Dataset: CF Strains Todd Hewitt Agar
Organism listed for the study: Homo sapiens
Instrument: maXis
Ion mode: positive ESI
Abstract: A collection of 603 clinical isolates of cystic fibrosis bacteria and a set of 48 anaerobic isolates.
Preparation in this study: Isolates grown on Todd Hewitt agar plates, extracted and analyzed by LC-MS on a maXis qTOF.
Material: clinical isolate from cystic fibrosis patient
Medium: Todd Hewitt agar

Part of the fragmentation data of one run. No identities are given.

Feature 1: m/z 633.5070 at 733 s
peak_mz	111.116	132.986	158.960	162.052	176.065	195.120	234.198	244.000	254.897	314.334	321.238	322.249	377.274	378.264	379.251	631.403	631.491	633.505
relative abundance	11	11	11	11	12	13	15	12	14	11	30	13	16	13	15	29	17	100

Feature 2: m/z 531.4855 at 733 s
peak_mz	135.002	144.913	158.016	158.961	161.016	162.052	171.111	174.030	186.886	204.061	242.277	410.157	450.995	456.063	487.536	517.275	529.359	531.485
relative abundance	15	7	6	7	6	7	8	7	6	8	7	6	8	9	8	6	8	100

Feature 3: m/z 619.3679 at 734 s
peak_mz	158.959	175.033	176.063	176.985	186.911	202.059	208.889	253.138	311.293	435.278	490.294	555.391	573.368	589.294	608.372	616.585	617.391	619.366
relative abundance	13	18	24	13	14	13	14	15	15	17	15	16	16	13	17	13	19	100

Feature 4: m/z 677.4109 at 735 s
peak_mz	58.918	97.067	135.003	176.067	226.947	270.973	296.915	324.944	368.910	460.964	554.000	607.292	638.416	674.364	674.571	675.417	675.525	677.411
relative abundance	14	15	39	21	15	19	13	14	14	14	16	14	14	14	17	19	15	100

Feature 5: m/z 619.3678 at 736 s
peak_mz	80.947	135.003	155.103	162.051	176.069	293.019	325.105	338.345	396.817	417.221	478.046	491.302	556.801	575.407	616.583	617.398	617.446	619.366
relative abundance	24	17	19	19	22	19	19	20	18	18	19	17	17	16	19	28	26	100

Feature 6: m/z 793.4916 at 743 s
peak_mz	87.051	133.034	175.009	284.905	312.271	379.916	383.240	384.954	416.943	534.970	545.138	550.638	556.934	612.895	623.383	651.959	725.519	793.491
relative abundance	21	16	17	17	17	17	16	16	17	18	16	19	16	16	23	16	19	100

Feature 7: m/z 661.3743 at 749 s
peak_mz	135.006	253.084	298.141	313.108	313.270	326.298	348.266	441.345	449.341	503.375	535.430	535.489	536.433	537.438	591.401	620.492	658.222	659.600
relative abundance	13	16	17	12	12	13	12	12	17	13	100	14	32	16	19	13	12	13

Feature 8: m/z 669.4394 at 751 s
peak_mz	87.048	101.096	158.965	175.038	202.990	215.132	239.235	299.310	311.290	348.995	391.009	431.071	446.288	535.434	536.425	667.119	667.807	669.442
relative abundance	6	6	10	9	6	7	7	6	6	7	8	7	6	23	13	10	8	100

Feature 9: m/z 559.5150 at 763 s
peak_mz	87.044	132.985	158.969	160.001	162.051	176.065	177.072	196.995	218.915	226.956	270.826	270.976	286.050	352.892	361.280	369.114	557.435	559.516
relative abundance	14	22	14	14	17	16	18	15	15	31	15	17	18	14	15	17	23	100

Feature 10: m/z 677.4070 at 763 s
peak_mz	115.071	120.083	135.002	172.027	184.891	216.917	247.011	270.978	291.210	303.831	312.950	459.042	489.442	554.404	562.441	607.487	675.439	677.402
relative abundance	14	16	29	16	14	12	16	23	13	14	13	12	14	13	13	23	15	100

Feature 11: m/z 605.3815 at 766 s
peak_mz	106.999	242.292	311.344	355.069	415.224	476.341	535.433	536.437	536.524	537.298	537.393	538.406	539.384	541.389	557.516	585.389	602.554	603.404
relative abundance	9	17	10	12	11	10	26	11	10	10	100	35	13	11	10	10	10	90

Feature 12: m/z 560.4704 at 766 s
peak_mz	123.079	183.058	255.115	320.780	367.084	457.272	475.963	489.705	512.663	515.169	515.318	516.342	531.884	536.870	551.388	557.431	557.473	558.821
relative abundance	43	37	35	36	53	39	36	48	52	40	100	43	40	62	51	34	88	47
